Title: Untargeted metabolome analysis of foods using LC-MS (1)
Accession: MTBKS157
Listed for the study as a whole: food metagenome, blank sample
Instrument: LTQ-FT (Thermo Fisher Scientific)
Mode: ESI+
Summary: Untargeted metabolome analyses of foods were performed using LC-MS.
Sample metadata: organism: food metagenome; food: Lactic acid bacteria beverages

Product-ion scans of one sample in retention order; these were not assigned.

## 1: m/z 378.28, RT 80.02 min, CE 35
    360.211 | 100
    361.186 | 50
    339.696 | 40
    368.987 | 29
    310.952 | 24
    235.150 | 20
    152.173 | 20
    347.943 | 19
    342.910 | 18
    156.836 | 18
    241.102 | 16
    133.107 | 16
    312.048 | 12
    297.123 | 11
    318.336 | 10
    153.066 | 10
    185.172 | 8
    209.029 | 8
    315.270 | 8
    288.874 | 7
    214.212 | 6
    292.131 | 6

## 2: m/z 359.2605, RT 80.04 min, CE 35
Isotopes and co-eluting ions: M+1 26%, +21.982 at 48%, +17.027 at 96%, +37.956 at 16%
    341.241 | 100
    251.251 | 32
    315.183 | 8
    344.325 | 6
    310.241 | 6
    323.339 | 6
    265.207 | 4
    285.197 | 4
    313.818 | 4
    281.196 | 3

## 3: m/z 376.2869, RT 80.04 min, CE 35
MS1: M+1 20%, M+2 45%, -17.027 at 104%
    341.269 | 100
    359.129 | 36
    327.261 | 19
    364.284 | 15
    358.417 | 13
    367.892 | 11
    286.341 | 11
    340.354 | 7
    344.939 | 6
    189.950 | 5
    241.080 | 5
    151.102 | 5
    333.388 | 5
    239.224 | 5
    153.110 | 4
    323.009 | 4
    374.170 | 4
    329.951 | 4
    212.992 | 4
    275.074 | 4

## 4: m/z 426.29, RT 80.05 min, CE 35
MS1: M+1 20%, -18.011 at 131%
    408.408 | 100
    252.117 | 44
    332.148 | 33
    161.907 | 27
    371.959 | 19
    317.047 | 19
    406.460 | 16
    272.981 | 14
    363.107 | 12
    354.121 | 10
    201.027 | 9
    385.069 | 8
    325.955 | 8
    357.201 | 8
    262.164 | 7
    280.115 | 6
    367.666 | 5

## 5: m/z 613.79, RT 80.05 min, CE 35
    363.336 | 100
    577.905 | 48
    571.917 | 18
    551.319 | 17
    595.371 | 15
    596.623 | 13
    580.941 | 13
    586.548 | 10
    283.286 | 7

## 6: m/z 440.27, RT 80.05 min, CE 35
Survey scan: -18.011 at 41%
    422.460 | 100
    394.931 | 34
    224.943 | 34
    168.881 | 25
    213.256 | 22
    149.021 | 20
    420.443 | 18
    401.869 | 18
    423.220 | 9
    152.870 | 8

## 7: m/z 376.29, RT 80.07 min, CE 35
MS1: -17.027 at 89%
    341.225 | 100
    359.203 | 53
    358.413 | 40
    355.166 | 19
    326.933 | 15
    153.132 | 13
    157.080 | 12
    334.774 | 11
    345.053 | 11
    317.070 | 10
    339.782 | 6
    332.280 | 5
    189.134 | 4

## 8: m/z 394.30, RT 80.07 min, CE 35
    353.089 | 100
    327.151 | 95
    377.130 | 88
    376.113 | 79
    274.866 | 69
    135.001 | 60
    348.322 | 53
    323.286 | 39
    341.247 | 35
    358.982 | 32
    203.037 | 31
    282.006 | 31
    335.362 | 24
    379.921 | 21
    256.927 | 20
    345.396 | 16
    318.135 | 11

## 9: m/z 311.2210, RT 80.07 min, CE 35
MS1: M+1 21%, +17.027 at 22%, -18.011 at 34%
    293.221 | 100
    275.231 | 15
    195.082 | 11
    253.253 | 6
    251.052 | 6
    142.952 | 6
    211.011 | 5
    225.019 | 4
    139.002 | 4

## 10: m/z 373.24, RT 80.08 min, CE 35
    358.152 | 100
    343.244 | 39
    359.259 | 25
    355.242 | 15
    344.190 | 9
    363.924 | 9
    352.746 | 7
    313.272 | 6
    279.164 | 5
    326.158 | 5
    340.172 | 5
    325.092 | 5
    272.931 | 4
    337.236 | 3

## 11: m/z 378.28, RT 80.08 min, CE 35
    361.040 | 100
    360.181 | 68
    251.914 | 25
    199.180 | 21
    232.245 | 20
    163.140 | 17
    123.139 | 15
    150.911 | 15
    237.279 | 11
    318.220 | 11
    208.973 | 10
    288.985 | 9
    147.071 | 8
    314.126 | 7
    249.305 | 7
    343.087 | 5
    124.931 | 4
    262.239 | 3

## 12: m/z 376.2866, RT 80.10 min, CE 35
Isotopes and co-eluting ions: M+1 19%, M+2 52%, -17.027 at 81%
    358.982 | 100
    341.378 | 70
    358.307 | 47
    327.250 | 18
    340.694 | 17
    243.249 | 11
    319.120 | 10
    281.270 | 8
    132.966 | 6
    237.008 | 6
    226.190 | 5
    276.184 | 5
    335.418 | 4
    179.067 | 4
    252.211 | 4
    313.036 | 4
    293.030 | 3

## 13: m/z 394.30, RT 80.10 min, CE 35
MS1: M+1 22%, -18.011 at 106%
    377.289 | 100
    376.426 | 84
    374.172 | 67
    348.371 | 60
    385.090 | 24
    296.265 | 22
    364.191 | 18
    150.089 | 17
    158.015 | 17
    345.058 | 17
    379.822 | 15
    277.883 | 15
    128.008 | 13
    327.902 | 13
    377.980 | 13
    269.216 | 13
    192.054 | 13
    239.036 | 11
    149.005 | 8
    295.087 | 7
    363.020 | 6
    365.026 | 6

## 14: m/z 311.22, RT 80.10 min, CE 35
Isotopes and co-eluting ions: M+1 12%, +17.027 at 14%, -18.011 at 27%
    293.151 | 100
    275.222 | 20
    239.152 | 6

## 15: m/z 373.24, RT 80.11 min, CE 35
    358.149 | 100
    343.173 | 28
    355.205 | 24
    359.157 | 15
    279.318 | 10
    312.359 | 6
    282.992 | 5
    324.880 | 5
    281.079 | 3
    329.117 | 3

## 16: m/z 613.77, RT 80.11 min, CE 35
    595.287 | 100
    532.106 | 63
    596.325 | 40
    526.709 | 30
    499.227 | 25
    576.901 | 21
    433.087 | 18
    365.229 | 16
    207.165 | 16
    479.938 | 16
    490.146 | 15
    612.235 | 14
    492.385 | 11
    279.223 | 5
    339.219 | 5

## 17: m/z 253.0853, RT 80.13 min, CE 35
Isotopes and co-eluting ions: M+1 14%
    235.204 | 100
    150.996 | 76
    216.917 | 37
    165.171 | 29
    250.992 | 26
    210.955 | 25
    237.832 | 23
    198.910 | 22
    157.144 | 20
    141.096 | 16
    206.986 | 16
    125.077 | 12
    189.220 | 12
    153.120 | 8
    196.891 | 8
    152.079 | 7
    193.117 | 6
    185.131 | 5
    129.062 | 5
    223.109 | 3

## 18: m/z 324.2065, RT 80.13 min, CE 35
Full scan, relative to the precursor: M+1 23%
    268.243 | 100
    212.148 | 3

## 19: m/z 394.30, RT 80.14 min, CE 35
    376.268 | 100
    380.338 | 96
    334.387 | 70
    359.208 | 62
    377.343 | 45
    303.767 | 39
    187.119 | 32
    348.266 | 21
    349.211 | 20
    243.238 | 16
    147.034 | 7

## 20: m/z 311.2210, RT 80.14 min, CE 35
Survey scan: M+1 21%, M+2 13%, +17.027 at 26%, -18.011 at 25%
    293.249 | 100
    183.153 | 4
    233.227 | 4
    236.867 | 3

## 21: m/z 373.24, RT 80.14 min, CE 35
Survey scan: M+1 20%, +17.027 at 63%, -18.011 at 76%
    358.188 | 100
    355.271 | 58
    343.090 | 29
    359.122 | 13
    283.340 | 12
    279.287 | 9
    312.160 | 6
    325.020 | 6
    196.991 | 5
    271.113 | 5

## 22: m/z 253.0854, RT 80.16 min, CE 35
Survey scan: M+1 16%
    235.118 | 100
    151.037 | 80
    217.022 | 48
    152.107 | 31
    238.158 | 25
    195.037 | 19
    192.991 | 16
    199.132 | 16
    174.965 | 15
    231.943 | 15
    225.097 | 9
    233.749 | 8
    122.999 | 7
    225.909 | 6
    187.128 | 5
    177.046 | 5
    109.080 | 5
    128.863 | 5
    138.938 | 4
    165.013 | 3

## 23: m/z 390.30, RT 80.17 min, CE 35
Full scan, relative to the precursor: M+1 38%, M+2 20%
    341.310 | 100
    359.074 | 18
    355.181 | 5

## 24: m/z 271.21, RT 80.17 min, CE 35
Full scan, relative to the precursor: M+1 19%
    253.099 | 100
    193.104 | 5
    143.047 | 4
    156.917 | 4
    235.152 | 4
    129.017 | 4
    225.106 | 4

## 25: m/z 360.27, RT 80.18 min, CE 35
    342.322 | 100
    275.270 | 36
    311.088 | 29
    329.219 | 23
    293.052 | 19
    252.176 | 18
    343.175 | 13
    137.097 | 10
    351.151 | 10
    239.201 | 10
    251.199 | 9
    153.016 | 9
    253.265 | 7
    279.222 | 7
    289.143 | 7
    345.076 | 7
    179.178 | 6
    215.166 | 6
    108.961 | 6
    175.150 | 6
    249.241 | 5
    227.820 | 5

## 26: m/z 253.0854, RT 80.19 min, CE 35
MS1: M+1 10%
    235.064 | 100
    150.971 | 57
    217.239 | 25
    193.143 | 11
    211.178 | 10
    225.069 | 8
    238.112 | 8
    178.976 | 8
    155.069 | 5
    109.120 | 5
    128.934 | 5
    207.115 | 5
    135.093 | 4
    167.218 | 4
    177.190 | 3
    216.173 | 3
    238.814 | 3

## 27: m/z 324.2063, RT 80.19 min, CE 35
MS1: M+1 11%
    268.182 | 100
    212.213 | 4

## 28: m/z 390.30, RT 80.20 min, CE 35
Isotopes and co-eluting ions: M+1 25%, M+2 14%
    341.290 | 100
    359.193 | 11
    355.281 | 7
    373.291 | 4

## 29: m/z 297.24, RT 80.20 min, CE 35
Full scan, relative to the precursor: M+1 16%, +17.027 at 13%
    279.130 | 100
    261.273 | 7
    237.135 | 6
    243.048 | 5
    251.116 | 4
    219.160 | 3
    207.151 | 3

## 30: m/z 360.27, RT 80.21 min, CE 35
    342.162 | 100
    310.954 | 30
    343.054 | 29
    253.137 | 17
    325.029 | 16
    274.107 | 14
    292.928 | 12
    275.112 | 11
    329.225 | 9
    297.370 | 9
    331.008 | 9
    149.040 | 9
    348.392 | 8
    151.091 | 8
    183.195 | 6
    316.244 | 6
    324.213 | 5
    104.955 | 5
    234.841 | 5
    163.106 | 5
    155.055 | 4
    328.124 | 4

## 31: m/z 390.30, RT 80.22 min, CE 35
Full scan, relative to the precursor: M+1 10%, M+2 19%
    341.362 | 100
    359.161 | 17
    355.370 | 4

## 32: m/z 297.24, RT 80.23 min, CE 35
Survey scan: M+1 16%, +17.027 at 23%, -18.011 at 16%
    279.163 | 100
    261.118 | 13
    243.168 | 10
    239.012 | 9
    225.121 | 6
    197.001 | 5
    288.335 | 5
    183.099 | 4
    219.078 | 4

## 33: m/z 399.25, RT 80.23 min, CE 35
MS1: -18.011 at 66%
    381.402 | 100
    324.262 | 67
    311.299 | 44
    283.355 | 43
    338.225 | 38
    255.087 | 31
    325.012 | 27
    269.098 | 20
    296.288 | 20
    303.365 | 19
    290.031 | 14
    382.216 | 12
    299.134 | 12
    365.106 | 10
    310.302 | 10
    281.335 | 9
    227.263 | 8
    312.981 | 8
    352.963 | 8
    297.996 | 7
    296.992 | 6
    300.950 | 6

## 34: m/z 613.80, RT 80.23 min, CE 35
    596.217 | 100
    442.134 | 35
    595.248 | 34
    540.244 | 29
    568.373 | 20
    393.180 | 20
    381.362 | 16
    583.564 | 15
    451.453 | 13
    409.691 | 12
    279.031 | 11
    473.780 | 10
    495.866 | 8
    569.067 | 7
    295.165 | 7
    421.127 | 7

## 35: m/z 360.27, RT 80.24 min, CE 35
    342.277 | 100
    310.987 | 32
    343.147 | 25
    293.279 | 20
    341.312 | 20
    328.973 | 14
    324.336 | 12
    275.239 | 10
    332.259 | 10
    179.185 | 10
    234.772 | 9
    190.987 | 9
    267.236 | 9
    252.207 | 8
    193.223 | 8
    183.107 | 7
    223.025 | 7
    325.105 | 7
    274.309 | 7
    251.185 | 6
    186.937 | 6
    189.047 | 6

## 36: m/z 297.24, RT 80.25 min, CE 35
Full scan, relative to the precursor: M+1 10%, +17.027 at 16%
    279.196 | 100
    260.942 | 13
    242.970 | 11
    239.165 | 7
    237.081 | 4
    197.033 | 3

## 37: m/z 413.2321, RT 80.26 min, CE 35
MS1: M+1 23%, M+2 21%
    395.368 | 100
    265.323 | 36
    240.103 | 19
    243.107 | 18
    290.287 | 13
    299.102 | 10
    368.261 | 10
    213.157 | 10
    269.100 | 9
    364.212 | 9
    219.205 | 9
    297.267 | 8
    250.991 | 8
    372.353 | 8
    234.231 | 7
    275.146 | 6
    227.188 | 6
    377.149 | 6
    197.964 | 5
    367.280 | 5
    293.237 | 5
    325.333 | 5

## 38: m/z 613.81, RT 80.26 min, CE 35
    596.423 | 100
    567.001 | 55
    467.240 | 48
    577.254 | 39
    278.724 | 38
    585.422 | 38
    481.877 | 27
    525.130 | 26
    250.275 | 25
    594.654 | 19
    570.031 | 19
    578.182 | 18
    583.351 | 18
    560.015 | 18
    595.743 | 16
    280.054 | 16
    515.097 | 15
    283.156 | 14
    420.125 | 14
    582.625 | 13
    205.115 | 13
    288.291 | 12

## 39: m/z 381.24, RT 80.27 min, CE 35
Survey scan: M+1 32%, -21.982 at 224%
    363.379 | 100
    293.937 | 9
    324.904 | 4
    233.185 | 4
    263.304 | 4
    299.141 | 3

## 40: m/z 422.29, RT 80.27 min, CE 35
    265.254 | 100
    372.992 | 58
    337.364 | 25
    327.134 | 21
    247.070 | 20
    386.728 | 19
    403.762 | 18
    215.235 | 14
    236.063 | 13
    339.308 | 12
    281.307 | 10
    369.170 | 10
    279.202 | 10
    271.271 | 9
    258.994 | 8
    285.131 | 8
    387.335 | 7
    221.170 | 6
    380.960 | 6
    388.309 | 6
    313.327 | 5
    391.200 | 5

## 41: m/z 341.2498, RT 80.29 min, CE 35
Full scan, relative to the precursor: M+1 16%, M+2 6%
    325.257 | 100
    307.231 | 7

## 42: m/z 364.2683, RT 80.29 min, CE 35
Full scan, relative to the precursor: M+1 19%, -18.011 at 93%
    320.149 | 100
    265.037 | 96
    319.086 | 72
    328.071 | 65
    110.998 | 64
    345.884 | 62
    189.235 | 53
    159.134 | 47
    153.938 | 38
    114.134 | 37
    195.219 | 32
    209.091 | 18

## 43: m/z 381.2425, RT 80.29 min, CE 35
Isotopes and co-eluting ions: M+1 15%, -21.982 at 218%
    363.225 | 100
    290.964 | 11
    319.284 | 6
    335.118 | 5
    307.275 | 4
    372.914 | 4
    187.030 | 4
    332.219 | 4
    340.300 | 4
    223.182 | 3
    323.141 | 3

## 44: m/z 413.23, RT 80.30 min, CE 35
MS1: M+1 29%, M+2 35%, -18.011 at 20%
    395.218 | 100
    251.161 | 39
    213.136 | 27
    243.065 | 21
    265.163 | 21
    355.177 | 21
    396.267 | 20
    377.206 | 12
    301.091 | 12
    269.155 | 12
    279.304 | 10
    349.211 | 8
    383.659 | 8
    297.212 | 8
    241.153 | 8
    231.877 | 7
    263.786 | 7
    214.019 | 6
    385.471 | 6
    325.206 | 6
    354.022 | 5
    345.652 | 5

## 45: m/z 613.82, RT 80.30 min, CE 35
    595.904 | 100
    572.762 | 46
    424.937 | 36
    296.064 | 35
    383.110 | 27
    596.674 | 24
    577.187 | 19
    365.400 | 18
    563.486 | 12

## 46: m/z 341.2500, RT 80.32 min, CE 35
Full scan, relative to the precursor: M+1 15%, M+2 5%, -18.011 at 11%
    323.255 | 100
    247.200 | 6

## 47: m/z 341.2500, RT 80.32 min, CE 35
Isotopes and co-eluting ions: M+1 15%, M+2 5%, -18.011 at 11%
    325.327 | 100
    307.324 | 6

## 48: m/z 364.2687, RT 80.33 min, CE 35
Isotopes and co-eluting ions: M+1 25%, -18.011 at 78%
    347.369 | 100
    346.669 | 85
    323.316 | 56
    139.109 | 53
    318.344 | 42
    181.142 | 38
    163.058 | 34
    314.919 | 29
    150.918 | 26
    147.158 | 24
    336.235 | 18
    305.228 | 17
    259.245 | 16
    202.975 | 15
    265.876 | 13
    165.187 | 11
    278.202 | 11
    329.229 | 11
    205.193 | 10
    132.907 | 10
    275.222 | 9
    287.314 | 8

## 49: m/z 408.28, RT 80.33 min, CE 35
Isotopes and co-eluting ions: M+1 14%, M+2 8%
    390.263 | 100
    359.258 | 53
    341.331 | 39
    377.010 | 36
    391.034 | 32
    340.203 | 30
    273.010 | 29
    372.833 | 26
    269.082 | 21
    287.103 | 18
    376.304 | 17
    225.128 | 11
    355.171 | 9

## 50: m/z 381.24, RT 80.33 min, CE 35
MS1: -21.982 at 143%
    363.209 | 100
    290.947 | 7
    364.276 | 6
    321.384 | 4

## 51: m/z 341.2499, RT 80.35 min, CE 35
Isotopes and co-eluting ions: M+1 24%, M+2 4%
    323.245 | 100
    299.103 | 7
    247.192 | 6
    149.140 | 4
    146.875 | 4
    253.224 | 3
    281.092 | 3

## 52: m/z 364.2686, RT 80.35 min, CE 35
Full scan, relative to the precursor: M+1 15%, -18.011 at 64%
    219.199 | 100
    112.981 | 92
    346.304 | 88
    134.908 | 69
    204.138 | 61
    345.659 | 59
    211.147 | 44
    347.065 | 43
    328.365 | 40
    299.146 | 37
    156.901 | 31
    323.310 | 31
    301.178 | 24
    108.972 | 22

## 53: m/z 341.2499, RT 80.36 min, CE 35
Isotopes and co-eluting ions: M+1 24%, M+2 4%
    325.321 | 100
    307.359 | 7

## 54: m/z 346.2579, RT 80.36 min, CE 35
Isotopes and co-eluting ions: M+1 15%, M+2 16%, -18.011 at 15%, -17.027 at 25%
    328.189 | 100
    329.071 | 70
    310.277 | 64
    314.970 | 64
    293.268 | 46
    311.075 | 43
    211.160 | 32
    297.138 | 29
    327.326 | 28
    324.391 | 26
    279.163 | 22
    183.065 | 22
    239.082 | 21
    237.137 | 19
    331.897 | 15
    149.178 | 15
    197.055 | 14
    193.131 | 13
    281.929 | 12
    304.224 | 12
    166.924 | 11
    143.110 | 10

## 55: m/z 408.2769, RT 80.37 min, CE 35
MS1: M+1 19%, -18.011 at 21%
    390.402 | 100
    323.294 | 44
    300.282 | 21
    265.290 | 12
    367.214 | 10
    355.215 | 9
    331.094 | 9
    312.108 | 7
    364.412 | 6
    175.005 | 5
    153.000 | 5
    271.095 | 4
    343.327 | 4
    372.942 | 4
    134.037 | 3

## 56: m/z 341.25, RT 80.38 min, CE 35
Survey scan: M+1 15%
    323.365 | 100

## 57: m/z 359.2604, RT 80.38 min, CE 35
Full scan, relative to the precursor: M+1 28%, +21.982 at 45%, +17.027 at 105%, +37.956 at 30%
    341.230 | 100
    265.252 | 7
    121.121 | 7
    251.297 | 5
    198.989 | 4
    341.895 | 4
    323.077 | 4
    247.048 | 3

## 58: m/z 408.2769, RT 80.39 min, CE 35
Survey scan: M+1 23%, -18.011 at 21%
    390.397 | 100
    391.047 | 85
    165.002 | 69
    341.107 | 62
    323.286 | 61
    355.222 | 55
    195.129 | 43
    217.046 | 29
    124.990 | 24
    187.138 | 23
    130.964 | 22
    257.193 | 21
    201.145 | 20
    170.852 | 19
    172.958 | 15
    197.051 | 15
    285.333 | 15
    251.236 | 12
    347.306 | 11
    337.420 | 7

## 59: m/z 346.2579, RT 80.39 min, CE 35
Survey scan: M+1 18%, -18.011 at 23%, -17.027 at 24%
    328.178 | 100
    237.209 | 41
    293.215 | 35
    275.239 | 33
    296.959 | 28
    253.245 | 23
    314.904 | 20
    329.115 | 20
    311.302 | 19
    310.367 | 19
    337.240 | 17
    159.123 | 15
    227.141 | 14
    251.124 | 11
    203.228 | 10
    305.242 | 10
    152.007 | 10
    326.183 | 9
    155.059 | 9
    199.070 | 8
    210.973 | 8
    234.735 | 8

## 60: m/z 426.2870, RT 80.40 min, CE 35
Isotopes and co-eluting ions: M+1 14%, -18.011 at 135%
    407.905 | 100
    409.370 | 22
    384.949 | 17
    390.140 | 17
    378.664 | 12
    186.006 | 10
    377.072 | 10
    265.159 | 9
    313.264 | 9
    312.276 | 8
    385.651 | 7
    379.823 | 6
    328.312 | 6
    355.390 | 6
    181.113 | 5
    215.164 | 5
    270.890 | 5
    300.682 | 5
    360.917 | 4
    326.094 | 4
    246.304 | 4
    270.040 | 4

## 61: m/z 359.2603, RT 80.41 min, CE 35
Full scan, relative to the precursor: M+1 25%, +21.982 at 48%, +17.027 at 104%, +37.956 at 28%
    341.322 | 100
    251.146 | 16
    322.800 | 4

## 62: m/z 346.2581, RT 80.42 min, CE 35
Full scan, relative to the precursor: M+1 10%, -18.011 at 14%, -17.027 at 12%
    328.254 | 100
    329.159 | 82
    311.107 | 35
    279.330 | 31
    293.350 | 30
    161.180 | 17
    241.209 | 15
    296.811 | 14
    304.698 | 14
    295.342 | 14
    136.966 | 13
    327.213 | 13
    249.310 | 13
    139.096 | 13
    223.081 | 11
    215.114 | 11
    337.708 | 11
    239.141 | 11
    178.853 | 10
    315.310 | 10
    211.151 | 10
    325.315 | 9

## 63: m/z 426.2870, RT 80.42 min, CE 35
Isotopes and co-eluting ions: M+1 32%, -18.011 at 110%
    408.125 | 100
    409.151 | 80
    417.871 | 38
    265.079 | 21
    391.216 | 20
    169.209 | 17
    390.157 | 15
    422.278 | 13
    339.131 | 11
    378.898 | 9
    139.144 | 7
    357.981 | 6
